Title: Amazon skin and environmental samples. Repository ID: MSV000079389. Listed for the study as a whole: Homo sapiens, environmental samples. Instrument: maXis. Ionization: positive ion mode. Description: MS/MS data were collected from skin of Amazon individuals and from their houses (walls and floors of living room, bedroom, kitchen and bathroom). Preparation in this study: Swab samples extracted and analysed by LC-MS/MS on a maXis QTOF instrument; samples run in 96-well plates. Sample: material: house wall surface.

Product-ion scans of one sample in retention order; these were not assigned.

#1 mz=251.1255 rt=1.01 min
(81.0683 20), (85.0669 25), (87.0829 32), (99.0441 20), (109.0466 19), (112.9887 17), (132.0902 25), (135.1158 20), (141.0893 20), (145.1011 22), (146.0990 21), (148.9579 21), (153.0892 16), (154.0179 16), (157.0053 24), (158.0732 18), (161.0515 20), (164.1009 22), (169.1201 21), (172.1011 18), (180.0354 21), (190.9816 19), (195.0971 20), (209.1127 16), (211.1362 25), (216.0814 19), (217.1449 18), (228.0009 16), (230.9854 21), (232.1159 19), (233.0112 24), (234.1201 17), (234.1475 21), (242.0974 19), (249.0680 18), (251.1229 100)

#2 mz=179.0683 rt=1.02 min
(81.0665 40), (85.0633 44), (95.0471 34), (97.0598 27), (98.0002 21), (98.8740 14), (118.0450 45), (132.0392 32), (136.9964 50), (137.0639 47), (138.0618 27), (142.0875 9), (143.0679 31), (144.1137 52), (146.0413 47), (147.0477 62), (152.1142 34), (153.0892 29), (154.9940 26), (157.0900 45), (157.9758 8), (161.0086 51), (161.0591 32), (161.0995 47), (163.1016 35), (164.0984 29), (167.0684 41), (168.9701 29), (171.0932 49), (179.0697 100)

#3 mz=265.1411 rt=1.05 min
(97.0285 27), (97.0637 36), (99.0401 35), (113.0584 28), (130.0456 36), (130.1272 24), (133.0967 32), (135.0441 33), (144.9957 28), (145.0220 22), (150.0664 31), (155.1054 26), (156.9953 24), (157.0974 29), (167.1043 35), (178.1306 42), (182.0550 23), (183.0999 52), (188.0913 30), (191.0557 25), (191.1087 28), (196.9564 29), (199.1162 44), (200.0486 29), (203.1422 23), (207.1056 31), (209.1166 58), (219.0636 25), (229.0166 26), (243.0122 27), (246.2179 30), (249.1024 22), (249.1565 36), (256.0882 29), (263.1248 30), (265.1385 100)

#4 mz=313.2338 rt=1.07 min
(109.0694 11), (111.0424 12), (125.0013 11), (125.0947 13), (127.0728 11), (129.0206 11), (135.1180 11), (137.1360 13), (144.0373 12), (149.1011 19), (152.0210 16), (157.0831 23), (167.0739 21), (169.1614 12), (173.1327 11), (174.0363 12), (180.0380 11), (181.0836 11), (183.0997 55), (185.0797 11), (187.0104 10), (194.0737 11), (203.0062 11), (211.0292 12), (214.0987 14), (221.1576 13), (224.0555 11), (233.0491 11), (248.0712 13), (251.2343 12), (254.1733 12), (257.0689 10), (279.1408 12), (294.0216 12), (296.1355 15), (313.2330 100)

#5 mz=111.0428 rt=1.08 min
(77.0332 8), (77.9976 11), (87.0042 9), (87.1088 5), (90.8726 3), (92.0438 10), (93.0689 7), (96.0113 11), (98.0042 7), (99.0085 9), (101.9377 4), (111.0439 100)

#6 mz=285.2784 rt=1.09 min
(85.0999 35), (112.1218 37), (116.0415 40), (139.1103 41), (145.0508 35), (153.0547 46), (155.1078 38), (161.0793 39), (169.0813 40), (176.0934 38), (178.9993 48), (181.0761 39), (183.1053 44), (184.1101 35), (184.9933 34), (185.0890 38), (187.1247 37), (190.9925 33), (193.0823 42), (196.9899 34), (214.9956 34), (215.0423 42), (217.0146 38), (219.0291 36), (220.0887 46), (233.1265 46), (243.0091 39), (248.2466 38), (251.1950 33), (265.2497 44), (266.1502 46), (267.1978 35), (268.1183 37), (268.1703 42), (279.0080 42), (285.2753 100)

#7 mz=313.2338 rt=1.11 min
(95.0510 25), (95.0839 22), (112.0524 21), (127.1112 20), (141.0940 25), (142.9324 17), (143.1036 17), (150.0664 18), (151.1154 18), (153.0901 18), (158.0132 20), (166.1317 18), (168.1029 17), (173.0386 17), (182.0630 27), (183.0973 46), (191.0722 23), (194.1652 18), (197.9733 23), (199.0903 19), (208.1426 23), (212.0963 19), (218.0232 24), (232.0774 22), (237.2147 18), (253.0337 20), (265.1123 17), (270.3135 18), (273.0365 17), (275.2056 23), (279.2538 21), (282.1983 19), (293.2068 22), (295.1629 20), (311.1552 18), (313.2309 100)

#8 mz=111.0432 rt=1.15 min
(79.0157 11), (83.0492 13), (87.0012 14), (93.0650 6), (94.0650 11), (100.0298 14), (111.0435 100)

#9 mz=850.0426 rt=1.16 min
(225.0058 15), (245.9309 12), (257.0593 13), (270.9184 14), (280.0117 15), (300.9306 12), (319.9305 14), (367.0876 16), (412.7261 14), (435.0062 17), (435.1057 16), (468.9817 11), (495.9301 18), (549.1230 11), (553.4968 16), (563.9702 12), (572.9390 15), (575.0681 14), (583.9504 11), (595.2023 12), (604.2186 13), (658.0865 16), (659.5867 16), (665.1073 13), (675.9659 23), (676.9777 13), (677.9919 14), (689.1956 13), (691.1254 12), (718.1807 17), (807.5283 12), (807.6752 12), (807.9972 100), (809.0004 49), (810.0217 31), (850.0547 54)

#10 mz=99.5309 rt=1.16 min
(82.0143 100)

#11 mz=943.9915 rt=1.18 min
(171.1062 20), (200.1526 20), (264.9019 20), (273.0693 18), (284.1654 17), (285.1616 21), (321.0517 18), (345.0807 17), (360.4372 17), (378.9439 17), (409.1717 15), (421.9575 23), (430.1026 12), (460.0611 23), (461.2516 20), (497.0687 19), (515.1996 15), (529.2373 16), (548.5084 20), (586.8991 14), (603.0075 17), (624.8179 23), (644.1518 19), (645.1664 22), (690.1173 34), (709.1736 19), (715.0038 17), (745.1423 12), (771.1754 15), (821.5827 19), (868.9381 14), (902.0056 14), (902.2325 14), (926.8937 23), (942.1600 17), (943.9888 100)

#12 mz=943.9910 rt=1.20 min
(203.0545 26), (226.1077 24), (248.0964 23), (253.1097 24), (264.1100 28), (284.0985 32), (291.0534 20), (356.9020 26), (368.9604 22), (410.8707 20), (414.1210 26), (449.9730 25), (454.6958 33), (460.0656 20), (465.0468 31), (490.0378 31), (499.0610 24), (533.7750 20), (545.9927 22), (550.9932 30), (569.0773 25), (582.0500 25), (586.0569 26), (622.1476 21), (635.0469 24), (644.9749 20), (646.0609 30), (688.0563 27), (736.5715 20), (741.0294 26), (745.6094 29), (768.2471 29), (770.2100 22), (782.1012 28), (785.9755 27), (943.9953 100)

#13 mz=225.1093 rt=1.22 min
(82.9569 15), (83.0819 16), (86.0286 17), (94.9599 20), (99.0283 17), (109.1089 17), (116.9771 15), (121.0653 14), (121.1008 17), (123.0795 15), (130.0865 21), (137.0264 25), (139.0775 13), (142.9847 19), (143.1049 16), (145.9909 18), (149.1039 19), (161.9914 23), (163.0737 14), (167.0696 13), (175.9826 13), (177.0550 17), (178.9967 14), (179.0632 15), (181.0858 14), (189.1234 14), (199.0293 18), (199.0657 15), (204.1012 13), (206.0456 17), (207.0656 14), (207.0914 14), (207.1400 26), (209.1170 14), (218.0614 14), (225.1097 100)

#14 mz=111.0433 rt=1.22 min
(87.0013 9), (91.0547 11), (99.0095 14), (111.0437 100)

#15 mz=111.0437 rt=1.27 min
(82.0738 8), (87.0024 14), (90.0086 14), (99.0145 16), (100.0319 16), (111.0438 100)

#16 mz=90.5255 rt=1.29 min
(79.0186 100), (88.0217 36)

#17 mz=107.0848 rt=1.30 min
(92.0648 100), (105.0686 55), (107.0864 75)

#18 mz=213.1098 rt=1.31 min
(93.0708 23), (99.0421 40), (107.0484 24), (109.1027 20), (110.0391 20), (115.0734 30), (116.0715 26), (121.0654 24), (123.0398 22), (123.0993 27), (125.0934 29), (125.9901 22), (127.1128 25), (130.0864 20), (138.0688 24), (142.0685 24), (143.1059 26), (151.0381 47), (152.0431 22), (152.0651 26), (152.1191 41), (153.0522 42), (161.0389 24), (167.0721 21), (168.0733 24), (173.0700 34), (177.0602 26), (179.1026 27), (183.1034 28), (186.0683 31), (193.0753 34), (193.1250 25), (194.0848 46), (194.1236 27), (195.0716 34), (213.1096 100)

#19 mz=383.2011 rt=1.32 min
(158.0457 20), (160.9178 21), (173.0281 26), (183.1001 100), (187.0812 19), (196.0618 23), (197.1127 17), (203.0176 44), (209.0010 21), (209.0833 17), (211.0921 20), (213.1136 29), (221.0729 37), (223.0568 17), (223.0929 88), (224.0526 19), (224.0985 28), (225.0029 18), (225.1106 49), (227.0742 23), (229.0858 24), (231.0881 17), (238.0789 18), (257.0180 19), (265.1415 21), (266.1686 19), (283.0204 20), (294.1135 22), (307.0578 22), (311.1763 22), (314.1290 19), (325.0250 18), (359.2116 20), (365.1059 18), (365.1325 18), (368.8839 28)

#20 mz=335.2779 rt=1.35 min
(85.1018 63), (89.0603 49), (125.0947 79), (129.0885 39), (139.0775 52), (140.1863 35), (141.0562 43), (141.0869 39), (145.0484 40), (145.1131 42), (150.9591 47), (155.0411 51), (159.0997 37), (169.0167 39), (179.0652 46), (190.0706 36), (195.1251 51), (196.1203 43), (201.0425 43), (207.0656 50), (211.0669 35), (223.0510 39), (224.1063 49), (233.0750 44), (245.1056 37), (249.1433 43), (253.1097 35), (256.2346 42), (261.0753 38), (265.0121 45), (292.9252 62), (292.9762 60), (317.0676 36), (331.1430 35), (333.1859 38), (335.2787 100)

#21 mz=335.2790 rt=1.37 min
(89.0610 26), (125.1036 35), (127.0770 25), (137.0592 30), (142.0401 30), (147.0618 35), (151.0952 26), (157.0850 46), (178.1147 32), (179.0791 28), (180.0728 27), (181.0799 26), (183.1020 100), (187.1057 27), (190.0541 29), (191.0860 38), (192.0683 27), (193.0035 45), (198.0656 33), (207.0570 29), (208.0967 25), (213.1196 26), (216.0551 26), (217.0820 25), (221.0750 25), (243.0246 27), (243.0587 27), (260.0996 37), (267.0711 32), (273.0464 28), (287.0447 28), (309.1386 28), (314.2595 30), (333.2055 38), (333.3062 27), (335.2826 77)

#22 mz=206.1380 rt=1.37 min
(95.0831 57), (97.0246 48), (99.0789 63), (105.0665 66), (107.0875 62), (111.0801 62), (123.0839 70), (125.0058 55), (135.0095 51), (140.0357 48), (141.0916 48), (147.1124 42), (149.0968 74), (164.0831 74), (165.0190 55), (165.0471 48), (169.0425 43), (169.0827 69), (171.1022 53), (172.0932 76), (174.0574 66), (175.0765 53), (175.1160 62), (178.1200 43), (178.1837 63), (183.0784 76), (187.0486 79), (187.0785 60), (187.1029 60), (188.0614 53), (188.1323 65), (189.0058 57), (190.0897 49), (194.0849 68), (199.0713 57), (206.1355 100)

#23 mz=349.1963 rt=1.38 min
(81.0683 35), (111.0424 56), (123.0442 45), (147.0762 38), (160.1395 42), (171.1322 47), (183.0973 100), (187.1247 48), (188.0287 38), (191.0667 44), (195.1082 39), (200.0430 46), (205.1306 36), (207.0935 36), (209.0787 43), (209.1132 38), (211.0755 39), (211.1362 47), (215.0627 36), (217.1435 55), (218.0819 53), (219.0489 44), (222.9678 55), (240.1294 39), (260.0675 50), (262.7224 38), (268.0760 46), (270.1217 56), (272.1109 36), (275.1594 41), (277.0887 60), (296.1219 41), (323.1032 36), (327.1826 39), (330.1488 38), (347.1408 49)

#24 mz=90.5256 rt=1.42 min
(88.0232 100), (90.5224 46)

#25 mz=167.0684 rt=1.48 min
(85.0651 21), (93.0747 22), (95.0840 18), (98.9551 21), (99.0501 22), (105.0707 22), (105.9815 19), (109.0301 18), (109.0654 22), (121.0646 17), (122.9406 24), (124.0342 20), (124.0851 20), (125.9858 13), (134.0595 22), (139.0752 9), (144.0016 15), (144.9599 16), (149.0623 17), (149.0928 15), (149.9629 20), (150.0494 10), (150.0908 17), (150.9762 17), (151.1033 18), (156.0602 19), (167.0681 100)

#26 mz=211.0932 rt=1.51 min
(96.0498 17), (99.0461 14), (107.0874 17), (115.0329 18), (121.0631 14), (123.1192 20), (125.9968 16), (130.0864 14), (133.0977 16), (135.0811 22), (148.0446 20), (151.0348 16), (151.0739 14), (152.9809 16), (153.0473 14), (153.0769 17), (163.0406 20), (165.0522 14), (165.1288 19), (166.0882 16), (171.0984 18), (175.1502 16), (180.0888 13), (181.1254 15), (192.0683 16), (192.1041 16), (193.0508 13), (193.0891 14), (193.1333 13), (193.1566 14), (195.0304 18), (195.1242 31), (195.1609 12), (198.0544 15), (203.0601 19), (211.0946 100)

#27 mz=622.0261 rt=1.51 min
(127.0725 18), (143.1131 25), (197.0569 24), (199.0461 19), (205.0793 20), (232.9960 22), (259.0650 20), (273.0726 22), (291.0940 20), (299.0953 22), (302.1320 28), (309.1386 22), (312.9322 20), (337.0222 21), (344.0216 19), (364.1379 22), (365.1516 22), (383.0962 20), (401.6744 19), (404.1206 19), (409.1879 20), (417.0998 28), (421.2402 22), (422.2321 19), (425.1230 19), (428.2082 20), (455.0730 23), (459.1875 20), (463.6586 22), (472.9597 26), (477.9817 22), (480.2380 19), (493.0745 19), (527.0079 22), (558.0432 19), (622.0341 100)

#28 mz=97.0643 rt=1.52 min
(96.0420 43), (97.0304 61), (97.0642 100)

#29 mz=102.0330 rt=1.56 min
(79.0167 47), (88.0229 100), (97.0285 50)

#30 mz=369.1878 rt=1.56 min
(111.0425 12), (139.0354 10), (143.1137 11), (145.0509 10), (162.0812 14), (169.0478 14), (173.0283 13), (181.0835 24), (182.0873 12), (183.0994 100), (184.0979 15), (195.0603 11), (198.0893 16), (199.0950 10), (200.0983 10), (204.0586 13), (207.0630 23), (207.1029 12), (209.0797 59), (210.0767 13), (211.0612 11), (211.0959 23), (217.0577 11), (227.1253 11), (237.0832 13), (255.1507 11), (257.1584 11), (275.1134 11), (282.0983 11), (315.1166 11), (317.1314 10), (331.0346 10), (339.2120 14), (349.2168 16), (353.0180 13), (358.2329 10)

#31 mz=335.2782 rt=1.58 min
(89.0604 79), (107.0484 39), (127.0457 72), (133.0887 55), (137.0942 52), (138.0642 40), (151.0947 41), (152.0946 39), (157.0826 46), (166.9554 45), (166.9939 44), (175.0503 43), (177.0550 47), (180.0915 43), (181.0822 45), (183.0994 75), (185.0123 53), (191.0641 39), (194.9750 38), (195.1249 50), (196.1232 62), (198.1077 52), (201.0143 64), (207.0714 58), (212.0269 53), (223.0970 55), (224.1331 39), (229.0167 48), (230.2247 62), (231.0066 43), (261.0721 40), (261.1107 39), (298.1713 42), (319.2801 40), (333.3136 58), (335.2810 100)

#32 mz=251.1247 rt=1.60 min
(89.0586 32), (91.0509 40), (97.0637 32), (107.0901 45), (112.0440 41), (121.0587 34), (123.0484 45), (125.0969 29), (140.0286 50), (150.0981 32), (153.0867 41), (155.1079 33), (161.0314 37), (169.0218 39), (172.0932 39), (174.0705 29), (175.1134 29), (184.0751 42), (188.0696 44), (190.0645 50), (195.0860 42), (196.0786 44), (197.1183 42), (204.0557 32), (205.0736 48), (209.0298 48), (213.0412 36), (216.1486 33), (217.1201 35), (225.0626 34), (232.0774 29), (233.1144 42), (235.1342 40), (247.0422 38), (249.1418 36), (251.1230 100)

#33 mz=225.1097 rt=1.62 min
(89.0605 16), (95.0180 18), (99.0432 19), (117.0687 18), (123.0798 23), (125.0903 15), (127.0748 15), (139.0798 13), (139.1150 20), (143.0727 19), (143.1036 14), (149.1375 18), (151.1142 17), (155.0707 18), (161.1348 17), (165.0497 16), (166.0933 14), (167.0723 17), (167.1121 19), (179.1110 17), (181.0532 16), (181.0880 14), (183.0596 14), (184.1021 14), (189.1303 20), (189.1562 14), (191.1437 13), (197.0708 14), (198.1328 16), (201.9879 15), (207.0971 21), (207.1344 13), (207.1629 14), (209.1541 15), (221.0277 17), (225.1069 100)

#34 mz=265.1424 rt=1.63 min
(95.0471 31), (107.0710 39), (107.0875 32), (129.0207 31), (133.0692 48), (135.0765 33), (139.0400 39), (141.0940 34), (146.1014 34), (146.9702 31), (156.9978 30), (159.0520 45), (163.0280 43), (169.0813 36), (170.0521 31), (170.9892 29), (178.0722 39), (180.0941 36), (187.0322 33), (188.0995 52), (189.1261 29), (190.0733 35), (191.0887 40), (194.0821 41), (201.0453 36), (205.0850 32), (205.9942 33), (207.0570 41), (209.1103 29), (217.0820 33), (224.9105 30), (225.0059 31), (235.0701 36), (247.0984 33), (252.1522 30), (265.1417 100)

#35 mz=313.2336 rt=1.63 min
(83.0456 19), (113.0606 22), (114.0860 21), (123.0839 20), (143.1107 20), (150.1371 19), (155.1063 19), (157.0827 55), (165.1263 21), (170.0469 21), (176.1171 20), (179.0631 18), (181.0849 21), (183.0979 74), (185.0528 25), (191.0667 19), (195.0693 18), (197.0792 22), (199.0929 29), (199.1639 20), (201.0368 18), (202.0839 32), (206.0855 20), (208.0594 24), (212.0876 21), (214.1075 20), (223.1697 19), (239.1323 20), (241.0761 19), (261.0656 26), (273.1548 27), (279.1442 23), (292.0547 19), (295.1853 37), (297.2005 24), (313.2332 100)

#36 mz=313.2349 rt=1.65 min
(85.0743 13), (91.0527 13), (95.0482 17), (126.0973 14), (138.1319 19), (141.0940 18), (151.0348 13), (153.0530 13), (157.0835 16), (167.0376 17), (175.0634 14), (177.0947 13), (181.0853 14), (183.0988 59), (197.0234 14), (197.1183 14), (199.0986 14), (215.1502 17), (225.1192 15), (243.0495 14), (249.0900 16), (252.0512 16), (253.1001 16), (253.2899 20), (254.9030 17), (255.2363 14), (258.0262 15), (263.0867 15), (264.0744 15), (271.1542 15), (271.2656 16), (277.0027 19), (281.0540 14), (291.0940 15), (293.0782 19), (313.2335 100)

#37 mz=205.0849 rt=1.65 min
(92.0915 5), (95.0491 45), (96.0888 37), (107.0834 24), (110.0663 34), (123.0778 35), (127.0748 47), (130.0842 36), (134.0387 43), (141.0586 31), (141.0869 40), (143.1036 43), (145.0652 31), (149.0950 42), (153.0916 42), (158.0757 46), (163.0711 37), (164.1264 50), (166.0498 56), (169.0193 42), (169.0843 48), (169.1252 46), (171.1037 44), (175.0240 55), (178.1210 53), (183.1430 49), (186.0846 43), (187.0649 13), (187.0945 89), (188.1050 43), (196.0869 53), (205.0837 100)

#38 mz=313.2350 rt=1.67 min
(107.0957 17), (114.0903 22), (127.0379 15), (134.0503 24), (142.0923 17), (143.0846 15), (157.0810 100), (159.1148 15), (163.1092 17), (163.1372 17), (170.0858 20), (180.0862 17), (181.0822 34), (183.0991 69), (199.0040 20), (199.0970 18), (202.0614 27), (209.1612 15), (211.1695 19), (225.0626 15), (235.1464 18), (243.0867 21), (250.1013 15), (251.1746 19), (254.0657 17), (266.0066 19), (271.0976 14), (271.2721 19), (272.0126 15), (286.1260 14), (287.1155 18), (289.0253 14), (293.1736 14), (294.2878 14), (311.2244 19), (313.2346 96)

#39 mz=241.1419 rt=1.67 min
(83.0873 39), (99.0817 28), (111.0425 46), (122.9560 28), (125.0925 28), (135.0418 32), (140.0498 62), (141.0751 37), (143.1084 41), (153.1015 45), (155.1054 34), (157.1224 33), (170.0754 39), (171.0647 29), (172.9864 41), (177.9821 35), (180.0702 30), (181.0853 56), (181.1281 29), (182.1302 40), (183.0990 73), (185.0826 36), (188.0396 46), (191.0448 39), (197.0792 34), (204.0330 30), (205.0281 32), (205.0594 32), (207.1374 74), (222.0900 36), (223.0418 41), (223.1341 35), (225.1163 37), (230.0950 37), (237.0770 32), (241.1443 100)

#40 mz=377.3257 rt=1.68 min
(97.9589 50), (115.0372 61), (123.0795 44), (126.1018 50), (133.0921 50), (142.0923 61), (151.1033 44), (167.1018 57), (169.0400 45), (172.0646 59), (179.0525 50), (179.0738 56), (181.0827 49), (183.0988 70), (188.0996 49), (191.0943 55), (192.0711 57), (195.0638 55), (199.0929 91), (200.0939 62), (201.1299 45), (204.1835 57), (206.0884 100), (208.0624 49), (209.0759 44), (215.0365 60), (219.0613 54), (221.0840 56), (223.0480 53), (235.0885 53), (245.0247 48), (261.0656 50), (280.0684 56), (308.7928 63), (357.2138 45), (361.1104 46)
